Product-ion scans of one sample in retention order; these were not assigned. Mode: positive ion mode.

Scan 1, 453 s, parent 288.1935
288.194/100, 175.062/79, 188.069/21, 147.066/21, 176.067/20, 146.058/9, 189.075/6, 186.055/6, 136.004/4, 148.071/4, 200.108/4, 228.918/4, 183.063/3, 187.059/3, 46.961/3, 190.091/3, 157.056/3, 203.090/3

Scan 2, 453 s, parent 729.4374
729.440/100, 437.318/33, 531.281/30, 584.385/21, 438.325/20, 569.406/16, 347.022/14, 377.117/13, 316.089/13, 283.095/12, 591.519/12, 293.175/11, 583.382/11, 333.122/11, 367.184/11, 624.973/11, 310.898/10, 600.082/10

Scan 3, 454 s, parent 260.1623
175.060/100, 260.162/60, 146.060/29, 188.071/20, 147.066/17, 162.057/11, 176.064/9, 148.078/6, 189.078/6, 133.052/6, 202.081/5, 161.053/5, 91.050/5, 130.060/5, 93.054/5, 118.070/5, 159.093/5, 172.074/4

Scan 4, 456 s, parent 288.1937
288.194/100, 175.061/83, 188.069/28, 146.060/18, 186.052/18, 202.089/17, 147.068/12, 176.064/10, 174.058/7, 130.064/7, 205.098/7, 286.170/6, 133.046/6, 189.081/6, 253.098/6, 210.924/6, 104.050/6, 163.059/6

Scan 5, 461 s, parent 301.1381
175.062/100, 174.053/29, 147.063/25, 190.079/16, 202.080/16, 254.987/14, 257.113/12, 160.068/12, 217.041/12, 123.097/12, 158.930/12, 267.159/11, 119.958/11, 200.076/11, 215.086/11, 216.102/11, 286.173/11, 204.062/11

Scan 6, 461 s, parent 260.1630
175.061/100, 260.162/68, 147.066/50, 176.064/23, 146.059/16, 189.073/14, 188.069/14, 174.052/12, 130.061/11, 148.070/10, 118.063/8, 119.074/8, 187.911/8, 104.047/7, 160.075/7, 245.112/6, 97.011/6, 190.082/6

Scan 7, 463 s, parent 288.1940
288.193/100, 175.061/82, 147.066/24, 176.067/22, 189.074/17, 188.069/15, 146.058/12, 202.088/11, 187.055/10, 159.068/9, 204.100/8, 175.029/7, 186.051/7, 72.946/6, 270.178/6, 143.884/5, 144.078/5, 228.981/5

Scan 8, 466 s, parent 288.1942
288.194/100, 175.061/72, 176.066/22, 189.076/18, 188.073/16, 147.067/7, 186.051/7, 202.089/7, 146.063/6, 170.061/5, 274.326/5, 200.110/5, 158.061/5, 174.053/5, 187.053/5, 230.119/5, 203.078/5, 130.060/5

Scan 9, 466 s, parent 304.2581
175.062/100, 188.068/29, 202.085/23, 146.058/15, 147.068/15, 174.053/11, 244.124/10, 178.051/8, 117.057/8, 166.870/7, 176.060/7, 142.063/6, 189.075/5, 194.007/5, 200.063/5, 230.114/5, 287.199/5, 133.051/5

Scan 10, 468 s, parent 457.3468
457.347/100, 299.193/12, 111.966/11, 131.006/11, 455.317/11, 251.109/11, 186.052/11, 374.091/11, 138.120/11, 161.996/10, 137.042/10, 179.984/10, 227.143/10, 403.326/10, 319.187/9, 277.922/9, 136.917/9, 305.174/9

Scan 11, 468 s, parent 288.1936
288.192/100, 175.062/97, 188.070/35, 186.053/22, 176.065/19, 202.082/16, 147.065/15, 189.074/11, 219.089/9, 186.095/8, 174.052/8, 190.964/8, 123.119/7, 281.004/7, 119.927/7, 200.107/7, 120.045/7, 202.053/7

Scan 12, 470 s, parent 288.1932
175.062/100, 288.193/77, 147.068/19, 176.065/17, 202.081/16, 188.072/12, 186.059/8, 146.056/8, 189.075/6, 200.155/6, 200.107/6, 148.068/6, 130.064/6, 184.173/6, 174.052/5, 76.107/5, 186.087/5, 243.114/5

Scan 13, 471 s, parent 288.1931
175.061/100, 288.193/81, 146.060/16, 147.064/15, 176.070/12, 188.069/10, 186.051/10, 202.084/8, 130.063/7, 194.867/7, 132.078/7, 174.990/6, 184.077/6, 189.078/6, 230.117/6, 162.052/6, 159.068/6, 200.068/5

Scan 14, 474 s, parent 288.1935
288.194/100, 175.061/85, 188.069/21, 186.055/20, 189.076/19, 176.056/17, 202.087/13, 175.899/8, 146.057/7, 191.090/7, 162.049/7, 125.847/6, 147.066/6, 148.069/6, 252.883/6, 134.051/6, 266.166/5, 177.075/5

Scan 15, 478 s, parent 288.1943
288.193/100, 175.062/90, 188.069/33, 176.064/28, 146.058/17, 147.065/15, 186.053/15, 190.086/14, 130.063/11, 217.075/8, 91.056/7, 104.025/6, 133.051/6, 230.123/6, 273.191/6, 259.140/6, 187.051/6, 104.049/6

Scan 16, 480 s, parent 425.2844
130.157/100, 425.287/27, 326.301/22, 131.163/19, 327.300/13, 161.131/11, 339.234/10, 107.084/10, 88.066/9, 171.014/9, 143.003/8, 151.111/8, 169.157/8, 214.920/7, 296.254/7, 149.057/7, 189.018/7, 355.116/7

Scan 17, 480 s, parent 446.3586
446.361/100, 401.177/15, 402.149/11, 125.092/11, 178.988/10, 321.109/10, 221.149/9, 191.058/9, 262.213/9, 398.199/9, 159.119/9, 444.698/8, 258.960/8, 273.103/8, 419.185/8, 151.114/8, 175.053/8, 361.255/8

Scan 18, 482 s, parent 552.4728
130.157/100, 205.123/29, 165.089/26, 109.102/18, 217.119/16, 218.126/16, 276.161/15, 409.288/14, 310.271/12, 460.510/12, 137.087/12, 191.107/11, 203.178/11, 203.103/11, 363.273/11, 97.099/10, 188.067/10, 256.145/10

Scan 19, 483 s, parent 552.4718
130.159/100, 165.089/61, 166.091/24, 149.128/21, 205.123/21, 122.109/16, 380.683/16, 109.108/15, 359.225/14, 206.117/14, 217.115/14, 534.957/14, 203.192/13, 129.979/13, 128.142/12, 147.113/12, 218.123/12, 219.133/12

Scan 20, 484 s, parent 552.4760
130.159/100, 165.089/58, 205.123/39, 131.163/27, 375.189/18, 259.165/17, 189.093/16, 206.128/16, 163.150/15, 278.898/15, 298.186/15, 135.113/15, 109.100/15, 114.102/14, 125.136/14, 264.155/14, 257.139/14, 201.167/13

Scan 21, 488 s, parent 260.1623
175.062/100, 260.160/61, 188.071/33, 147.067/29, 146.058/20, 176.066/15, 190.080/11, 189.074/8, 160.081/5, 118.066/5, 130.058/5, 131.067/5, 184.074/5, 177.065/5, 144.078/5, 200.103/5, 93.056/5, 153.024/5

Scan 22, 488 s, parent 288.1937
175.062/100, 288.194/69, 147.069/15, 176.062/14, 188.069/13, 130.061/13, 186.052/10, 286.172/7, 189.077/7, 146.060/6, 216.922/5, 185.092/5, 100.075/5, 216.105/4, 251.121/4, 183.060/4, 200.102/4, 222.971/4

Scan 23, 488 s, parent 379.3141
313.205/100, 295.195/34, 331.217/25, 275.170/15, 153.127/15, 137.000/14, 185.022/13, 99.081/13, 331.092/13, 243.102/12, 296.217/11, 119.088/11, 316.152/11, 231.017/10, 204.020/10, 296.179/10, 206.862/10, 309.227/10

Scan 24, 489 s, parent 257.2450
175.061/100, 188.067/28, 147.066/21, 189.077/11, 146.059/10, 130.064/10, 119.071/7, 186.048/7, 200.065/5, 95.087/5, 173.127/5, 196.076/5, 212.124/4, 120.082/4, 126.942/4, 186.144/4, 140.919/4, 162.054/4

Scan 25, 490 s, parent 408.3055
250.178/100, 178.118/46, 150.090/36, 251.175/30, 123.062/21, 136.069/20, 137.079/19, 164.105/16, 297.225/15, 219.867/14, 113.966/13, 313.203/13, 384.830/13, 359.243/13, 206.148/12, 149.132/11, 277.137/11, 166.110/11

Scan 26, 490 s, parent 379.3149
295.194/100, 313.201/94, 331.215/71, 332.225/18, 314.206/16, 332.259/15, 316.230/14, 182.096/13, 237.145/13, 349.215/13, 296.205/13, 142.079/12, 187.906/12, 197.083/12, 205.192/12, 296.169/12, 227.089/12, 147.118/12

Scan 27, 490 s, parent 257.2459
175.060/100, 188.070/36, 147.066/30, 146.060/20, 186.049/12, 176.069/10, 130.065/8, 174.053/5, 175.003/5, 162.052/5, 199.099/5, 185.092/5, 115.051/5, 225.145/4, 200.065/4, 189.073/4, 119.073/4, 181.083/4

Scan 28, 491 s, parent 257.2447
175.062/100, 188.068/13, 147.069/13, 146.058/9, 189.076/7, 174.055/6, 176.068/5, 133.050/4, 113.981/4, 202.086/4, 134.177/4, 130.069/3, 198.110/3, 118.067/3, 162.053/3, 255.156/3, 121.100/3, 129.058/3

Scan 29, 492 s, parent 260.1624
175.061/100, 260.162/61, 146.059/24, 188.070/23, 176.067/19, 147.066/17, 189.075/7, 258.151/5, 121.102/5, 130.060/5, 177.072/5, 158.060/4, 148.074/3, 106.999/3, 209.051/3, 250.753/3, 132.936/3, 161.043/3

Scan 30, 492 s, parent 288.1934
288.194/100, 175.061/89, 188.067/23, 176.065/14, 147.066/14, 189.073/12, 186.054/10, 146.056/9, 174.052/8, 286.183/6, 202.082/5, 177.069/5, 133.044/4, 203.098/3, 162.048/3, 214.099/3, 115.056/3, 201.070/3

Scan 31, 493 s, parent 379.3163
295.193/100, 313.201/57, 331.214/39, 296.200/14, 332.219/14, 314.209/11, 213.226/8, 301.868/8, 283.122/7, 153.091/7, 261.742/7, 343.190/7, 139.042/7, 239.100/7, 330.991/7, 280.221/7, 327.026/7, 215.133/6

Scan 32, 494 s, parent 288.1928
288.193/100, 175.060/79, 188.069/26, 176.062/18, 147.063/14, 146.059/8, 172.076/8, 204.102/7, 186.052/6, 189.076/6, 202.090/6, 200.106/5, 201.113/5, 187.055/5, 148.072/4, 158.066/4, 186.090/4, 191.082/4

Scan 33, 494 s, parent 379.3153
295.190/100, 331.209/84, 313.204/75, 296.188/18, 332.218/17, 95.087/14, 225.104/13, 170.995/13, 279.090/12, 152.026/12, 164.981/12, 114.915/11, 314.208/11, 109.035/11, 259.151/11, 270.151/11, 163.142/10, 211.100/10

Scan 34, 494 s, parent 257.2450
175.061/100, 188.068/26, 147.065/21, 146.060/14, 130.063/8, 174.054/7, 162.051/7, 186.054/6, 189.071/6, 176.070/5, 202.091/5, 133.048/5, 118.069/5, 107.089/4, 104.046/4, 159.068/4, 163.109/4, 188.042/4

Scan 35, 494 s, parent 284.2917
186.054/100, 284.293/56, 175.062/30, 130.119/25, 102.094/25, 108.088/17, 176.062/14, 197.088/14, 200.203/14, 181.918/14, 214.223/14, 109.099/14, 110.097/14, 133.062/14, 116.099/13, 146.056/13, 172.165/12, 95.087/12

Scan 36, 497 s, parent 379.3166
313.201/100, 295.193/96, 331.213/88, 296.199/25, 332.218/13, 314.200/10, 186.127/9, 350.237/9, 202.019/8, 207.097/8, 280.217/8, 135.105/8, 200.980/8, 220.100/8, 294.972/8, 351.183/8, 361.224/8, 181.053/7

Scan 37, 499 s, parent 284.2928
284.293/100, 175.061/59, 186.053/43, 102.090/33, 114.091/24, 189.078/21, 214.221/21, 188.073/20, 101.100/17, 123.115/14, 187.058/14, 163.148/14, 119.075/14, 183.069/13, 158.157/13, 147.070/12, 116.103/12, 161.041/12

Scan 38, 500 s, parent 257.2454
175.061/100, 188.068/24, 147.067/22, 146.058/20, 176.072/13, 186.048/11, 133.049/7, 189.076/7, 162.052/6, 118.066/6, 91.056/5, 167.076/5, 130.064/5, 213.142/5, 201.130/4, 213.076/4, 104.047/4, 200.105/4

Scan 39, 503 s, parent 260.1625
175.062/100, 260.162/87, 147.065/32, 146.057/26, 188.071/19, 176.066/17, 133.050/11, 186.047/9, 130.064/9, 174.053/8, 148.073/8, 118.069/5, 151.001/5, 190.083/5, 109.098/5, 175.035/5, 128.045/5, 214.151/5

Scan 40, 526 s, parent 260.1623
175.060/100, 260.163/63, 176.065/33, 146.058/16, 147.066/14, 188.070/13, 130.065/10, 189.075/9, 115.058/6, 142.067/6, 158.930/6, 174.070/5, 202.084/5, 248.117/5, 174.946/5, 177.069/5, 175.027/5, 132.080/5

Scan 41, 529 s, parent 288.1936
288.194/100, 175.061/95, 188.066/28, 186.052/22, 176.066/17, 147.065/11, 146.061/11, 174.051/9, 189.072/7, 190.084/6, 118.065/5, 286.176/5, 187.062/5, 104.047/5, 203.100/5, 214.118/5, 109.844/4, 193.841/4

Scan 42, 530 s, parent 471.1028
172.114/100, 116.052/77, 128.139/24, 173.116/18, 286.037/13, 186.928/10, 388.028/9, 107.081/9, 174.099/9, 189.028/9, 117.050/9, 174.117/9, 205.976/8, 215.947/8, 305.215/8, 341.122/8, 395.297/8, 421.287/7

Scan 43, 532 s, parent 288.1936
288.192/100, 175.060/74, 188.070/23, 176.068/15, 186.053/12, 147.068/9, 146.060/7, 189.074/7, 286.181/6, 284.240/3, 101.950/3, 133.048/3, 190.088/3, 119.086/3, 176.136/3, 125.936/3, 202.086/3, 203.098/3

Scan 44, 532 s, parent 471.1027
172.114/100, 116.052/68, 173.118/35, 471.104/14, 128.145/11, 117.052/10, 286.037/10, 268.023/10, 245.929/9, 356.087/8, 296.036/7, 111.025/6, 288.036/6, 337.193/6, 113.962/6, 116.097/6, 430.267/6, 201.051/6

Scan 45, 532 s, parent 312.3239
312.323/100, 256.261/62, 130.158/51, 200.197/24, 201.200/19, 188.070/16, 144.138/11, 175.062/10, 257.265/9, 183.192/9, 131.176/8, 186.183/8, 96.942/8, 163.148/8, 186.051/8, 284.147/8, 280.184/8, 116.123/7

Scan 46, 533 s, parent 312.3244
312.325/100, 130.157/84, 256.263/83, 200.200/71, 257.263/22, 201.200/18, 175.060/16, 116.105/10, 131.160/8, 186.187/8, 130.126/7, 144.025/7, 168.137/7, 144.139/6, 158.154/6, 113.902/6, 188.064/6, 109.094/6

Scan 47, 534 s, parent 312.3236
312.326/100, 256.263/65, 200.200/50, 130.158/46, 257.267/19, 131.162/14, 201.202/13, 144.141/11, 123.123/9, 95.090/8, 182.196/8, 292.231/8, 202.207/8, 128.140/8, 106.062/7, 132.124/7, 120.043/7, 146.059/7

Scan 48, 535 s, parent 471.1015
172.115/100, 116.052/76, 117.052/21, 174.107/18, 471.099/15, 341.220/13, 441.332/12, 217.958/12, 191.961/11, 339.210/11, 118.049/11, 299.862/11, 423.315/11, 424.322/11, 259.204/10, 270.019/10, 128.142/10, 173.117/10

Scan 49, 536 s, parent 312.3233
312.324/100, 256.262/73, 130.157/67, 200.199/53, 175.064/26, 188.069/25, 186.054/17, 257.261/15, 182.195/13, 130.128/11, 174.052/11, 126.969/10, 127.978/10, 170.095/10, 200.063/10, 291.938/10, 144.133/9, 270.104/9

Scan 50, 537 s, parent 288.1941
175.061/100, 288.193/92, 188.068/20, 176.064/18, 186.053/15, 147.067/14, 146.057/10, 189.073/8, 202.085/7, 130.065/5, 190.085/4, 200.105/4, 158.058/4, 174.046/4, 286.172/4, 104.048/3, 187.058/3, 136.117/3

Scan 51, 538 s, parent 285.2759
175.061/100, 188.070/29, 186.054/25, 146.058/18, 147.066/15, 189.074/12, 176.070/8, 174.053/8, 95.083/6, 130.065/6, 133.051/6, 172.078/5, 202.083/5, 162.051/5, 200.067/4, 153.129/4, 187.058/4, 111.080/4

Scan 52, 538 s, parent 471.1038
116.053/100, 172.113/71, 234.120/38, 173.117/23, 217.087/23, 376.304/19, 128.145/17, 217.121/17, 261.182/16, 137.142/15, 128.024/15, 154.963/14, 359.242/14, 445.334/14, 108.092/13, 394.294/13, 395.294/13, 157.013/13

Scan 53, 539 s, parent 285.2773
175.061/100, 188.069/35, 186.052/24, 147.065/13, 176.070/11, 200.069/9, 187.058/9, 162.056/8, 189.080/8, 174.054/7, 146.060/7, 130.065/7, 94.066/4, 174.007/4, 131.076/4, 142.065/4, 197.078/4, 83.914/4

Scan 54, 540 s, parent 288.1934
175.061/100, 288.193/79, 188.070/28, 176.065/18, 147.067/18, 146.057/17, 186.053/11, 174.046/7, 187.060/6, 148.069/6, 189.078/6, 162.054/6, 100.077/4, 177.073/4, 187.021/4, 118.057/4, 132.048/4, 244.136/4

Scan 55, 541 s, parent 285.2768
175.061/100, 188.069/31, 146.059/25, 186.053/23, 147.066/18, 143.074/12, 130.065/10, 133.051/8, 174.052/8, 253.158/8, 117.059/7, 210.881/7, 214.081/7, 158.059/6, 189.075/6, 118.947/6, 175.791/6, 176.070/6

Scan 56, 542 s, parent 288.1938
288.194/100, 175.062/67, 188.068/17, 176.064/12, 186.051/11, 146.058/9, 147.065/9, 189.077/6, 202.086/5, 286.179/5, 187.056/4, 177.070/3, 148.069/3, 158.056/3, 150.903/3, 259.193/2, 199.059/2, 174.056/2

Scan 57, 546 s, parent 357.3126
189.146/100, 209.157/91, 198.153/81, 191.886/58, 207.154/51, 216.169/47, 106.059/46, 300.170/45, 305.302/45, 209.237/42, 189.789/41, 100.083/39, 129.112/39, 156.127/39, 179.000/39, 211.057/36, 125.100/35, 157.979/35

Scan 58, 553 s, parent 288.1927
288.194/100, 175.062/98, 188.069/17, 176.065/15, 147.067/14, 146.058/12, 186.054/12, 189.072/9, 286.179/6, 148.069/4, 162.053/4, 158.056/4, 130.063/4, 202.082/3, 175.116/3, 237.982/3, 102.043/2, 218.116/2

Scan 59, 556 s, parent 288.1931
288.193/100, 175.061/69, 188.068/20, 147.066/9, 176.064/8, 186.054/7, 286.181/7, 146.059/7, 148.071/5, 189.075/4, 130.063/4, 202.086/4, 187.054/4, 118.066/4, 174.058/4, 204.102/3, 158.928/3, 99.910/3

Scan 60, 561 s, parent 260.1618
175.061/100, 260.162/54, 188.069/29, 146.059/21, 147.064/17, 176.065/12, 189.076/10, 186.054/8, 258.146/5, 131.017/4, 159.046/4, 246.115/4, 182.099/4, 163.059/4, 105.064/3, 171.105/3, 187.057/3, 105.048/3

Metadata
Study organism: Bacteria
Mass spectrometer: maXis
Medium: ISP2
Method: maXis LC-MS/MS
Health: cystic fibrosis
Material: bacterial culture
Project: CF sputum bacterial isolates
